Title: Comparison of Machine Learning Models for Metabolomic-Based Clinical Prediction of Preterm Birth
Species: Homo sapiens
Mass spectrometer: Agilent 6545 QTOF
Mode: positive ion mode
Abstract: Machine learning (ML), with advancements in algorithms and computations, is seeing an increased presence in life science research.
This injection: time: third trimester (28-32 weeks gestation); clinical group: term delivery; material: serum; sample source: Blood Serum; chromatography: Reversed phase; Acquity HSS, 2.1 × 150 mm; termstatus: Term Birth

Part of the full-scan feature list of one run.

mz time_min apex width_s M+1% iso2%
428.285 9.62 7.6e2 10 - -
245.153 9.63 1.4e3 4 - -
347.181 9.63 1.2e3 5 - -
271.136 9.63 9.1e2 6 - -
481.275 9.63 1.4e3 3 25 -
313.096 9.64 1.5e3 4 - -
548.274 9.64 1.4e3 3 25 -
485.309 9.64 9.2e2 6 47 -
437.300 9.64 9.1e2 10 - -
252.126 9.64 8.8e2 4 - -
315.192 9.64 8.6e2 5 - -
267.135 9.64 7.8e2 3 - -
211.100 9.64 7.3e2 4 - -
381.199 9.64 6.7e2 2 - -
439.777 9.64 2.6e3 8 - -
500.273 9.64 2.5e3 4 24 -
258.623 9.64 2.5e3 4 43 -
311.125 9.64 1.2e3 4 - -
282.622 9.64 1.2e3 3 36 -
547.284 9.64 1.2e3 3 - -
597.897 9.64 1.0e3 11 61 -
439.235 9.64 9.5e2 3 - -
367.207 9.64 9.1e2 3 - -
285.101 9.64 8.2e2 4 - -
578.391 9.65 2.1e3 10 - -
600.877 9.65 1.4e3 12 40 -
335.218 9.65 1.1e3 4 - -
361.233 9.65 9.9e2 4 - -
258.144 9.65 6.5e2 3 - -
448.288 9.65 6.4e2 3 - -
436.798 9.65 1.7e3 13 - -
576.385 9.65 7.3e2 13 - -
291.192 9.65 7.1e2 6 - -
578.363 9.67 2.8e3 14 61 -
270.623 9.67 1.6e3 3 - -
331.223 9.67 6.5e2 5 - -
524.273 9.67 2.2e3 3 - -
423.197 9.67 8.9e2 3 - -
140.068 9.68 3.4e3 5 - -
334.197 9.68 2.8e3 3 - -
293.150 9.68 2.5e3 3 20 -
572.435 9.68 9.6e2 9 - -
411.198 9.68 9.3e2 3 - -
575.884 9.69 1.4e3 13 - -
627.297 9.69 3.5e3 6 - -
855.563 9.69 1.4e3 10 41 -
604.290 9.70 2.2e3 6 27 -
303.646 9.70 1.8e3 5 34 -
558.292 9.70 1.5e3 5 - -
294.206 9.70 9.7e2 4 - -
290.132 9.70 8.0e2 5 42 -
678.294 9.70 6.3e2 5 - -
801.986 9.70 4.6e3 3 79 -
547.295 9.70 1.5e3 3 - -
550.301 9.70 1.2e3 4 54 -
621.280 9.70 1.1e3 7 - -
271.657 9.70 9.9e2 5 43 -
483.247 9.70 7.7e2 5 - -
844.474 9.70 7.7e2 3 99 -
835.980 9.70 7.6e2 3 92 -
372.526 9.70 6.2e2 4 - -
288.633 9.71 4.9e3 6 35 -
798.977 9.71 1.5e3 3 89 -
559.295 9.71 1.0e3 4 35 -
651.426 9.71 7.8e2 5 40 -
564.305 9.71 6.7e2 5 - -
287.632 9.72 2.1e3 6 - -
287.129 9.72 2.0e3 5 - -
548.297 9.72 1.4e3 4 76 -
546.794 9.72 1.1e3 4 41 97
200.200 9.72 4.5e3 4 14 -
289.631 9.72 1.9e3 5 - -
607.400 9.72 1.3e3 4 25 -
563.311 9.72 1.1e3 5 69 -
810.977 9.72 9.9e2 3 67 -
619.255 9.72 8.1e2 6 40 -
825.985 9.72 7.8e2 4 104 -
551.311 9.73 3.7e3 4 62 -
813.986 9.73 2.0e3 3 91 -
628.297 9.73 1.1e3 6 24 -
560.297 9.73 8.6e2 4 52 62
281.642 9.73 7.6e2 5 - -
634.306 9.73 1.0e3 5 32 -
811.537 9.74 2.5e3 9 36 -
563.374 9.74 2.1e3 4 29 -
300.633 9.74 1.2e3 5 39 -
519.348 9.75 3.4e3 4 - -
972.575 9.75 6.6e2 3 56 -
651.296 9.75 7.7e2 4 - -
556.349 9.76 4.2e3 13 - -
470.367 9.77 1.2e3 4 28 -
514.393 9.77 7.0e2 5 - -
426.341 9.77 8.7e2 4 - -
382.315 9.77 7.6e2 4 - -
341.207 9.77 6.4e2 8 - -
140.068 9.78 2.7e3 5 - -
556.851 9.78 2.3e3 12 - -
379.171 9.78 1.8e3 4 - -
553.871 9.78 1.5e3 13 57 -
338.289 9.78 6.4e2 3 - -
389.228 9.78 1.9e3 5 22 -
219.195 9.79 3.9e3 4 - -
236.221 9.79 1.7e3 4 - -
314.340 9.79 9.6e2 7 - -
414.785 9.79 1.2e3 13 - -
528.408 9.79 8.4e2 9 - -
325.175 9.80 6.3e2 5 - -
363.176 9.80 1.3e3 5 20 -
471.287 9.80 7.8e2 11 61 -
411.270 9.81 1.6e3 4 25 -
476.273 9.81 1.1e3 4 - -
557.352 9.81 8.7e2 13 - -
246.623 9.81 8.5e2 4 - -
495.254 9.81 7.3e2 3 - -
454.291 9.81 3.2e3 4 26 -
149.023 9.82 1.4e3 4 - -
347.161 9.82 1.4e3 4 22 -
531.858 9.83 2.1e3 11 22 -
762.555 9.83 6.5e2 9 44 -
437.192 9.84 4.5e3 4 20 -
767.511 9.84 3.7e3 11 32 9
202.590 9.84 2.5e3 4 23 -
179.588 9.84 9.9e2 3 - -
307.188 9.84 9.8e2 4 - -
415.169 9.84 6.3e2 4 - -
395.250 9.84 4.1e3 12 40 -
347.181 9.85 2.0e3 5 18 -
532.360 9.85 1.2e3 11 - -
673.422 9.85 1.0e3 14 - -
391.163 9.85 2.4e3 3 22 -
373.349 9.85 1.3e3 5 - -
263.197 9.85 8.8e2 14 - -
411.197 9.85 8.0e2 4 - -
311.197 9.86 1.9e3 3 17 -
379.207 9.86 2.2e3 3 20 -
456.611 9.86 7.9e2 11 - -
295.165 9.87 8.8e2 4 - -
397.233 9.88 8.9e2 5 - -
298.144 9.88 6.7e2 5 - -
297.145 9.89 1.3e3 5 - -
586.307 9.89 1.1e3 4 27 -
603.297 9.89 1.1e3 4 - -
381.223 9.89 9.6e2 6 - -
240.099 9.89 9.1e2 5 - -
508.337 9.89 7.3e2 6 - -
515.312 9.90 1.4e3 3 49 -
580.290 9.90 1.0e3 5 - -
597.280 9.90 6.8e2 5 - -
304.190 9.90 6.3e2 3 - -
339.213 9.91 4.2e3 3 17 -
271.187 9.91 1.4e3 5 - -
501.332 9.91 9.3e2 13 63 -
673.924 9.91 7.4e2 13 - -
251.125 9.91 6.8e2 5 - -
509.845 9.92 2.5e3 13 53 -
651.911 9.92 1.3e3 11 - -
648.931 9.93 7.9e2 14 - -
333.166 9.93 6.9e2 6 - -
513.326 9.94 1.1e3 13 - -
718.529 9.94 7.5e2 12 - -
373.236 9.94 1.6e3 8 - -
317.207 9.95 1.0e3 9 - -
292.654 9.95 7.7e2 5 - -
489.338 9.96 3.7e3 7 - -
546.353 9.96 2.5e3 4 29 -
651.409 9.96 1.9e3 14 - -
568.335 9.96 8.8e2 4 - -
315.193 9.96 1.1e3 4 - -
421.745 9.96 1.1e3 3 52 -
310.156 9.96 9.1e2 3 34 -
107.966 9.96 6.8e2 10 - -
185.588 9.97 3.0e3 4 27 -
157.084 9.97 1.2e3 19 - -
294.206 9.97 6.6e2 3 - -
249.182 9.97 2.1e3 5 - -
299.161 9.97 1.6e3 4 - -
161.096 9.97 1.5e3 4 - -
206.101 9.97 1.4e3 4 - -
101.950 9.97 1.4e3 19 - -
393.157 9.97 1.2e3 4 21 -
449.147 9.97 7.0e2 4 - -
630.399 9.97 6.9e2 10 - -
194.593 9.98 1.6e3 4 - -
626.918 9.98 1.2e3 10 - -
570.353 9.98 1.0e3 4 33 -
209.117 9.98 7.0e2 4 - -
370.257 9.99 1.7e3 4 25 -
215.106 9.99 1.2e3 4 27 -
142.976 9.99 1.1e3 18 - -
479.319 9.99 1.0e3 12 57 -
332.221 9.99 9.8e2 4 - -
143.959 9.99 8.9e2 20 - -
487.832 9.99 2.7e3 9 - -
201.975 9.99 7.0e2 16 - -
363.155 9.99 6.8e2 3 - -
519.985 9.99 6.8e2 10 - -
629.396 10.00 2.5e3 11 - -
321.166 10.00 1.3e3 4 - -
400.721 10.01 8.8e2 3 45 -
627.420 10.01 7.0e2 13 - -
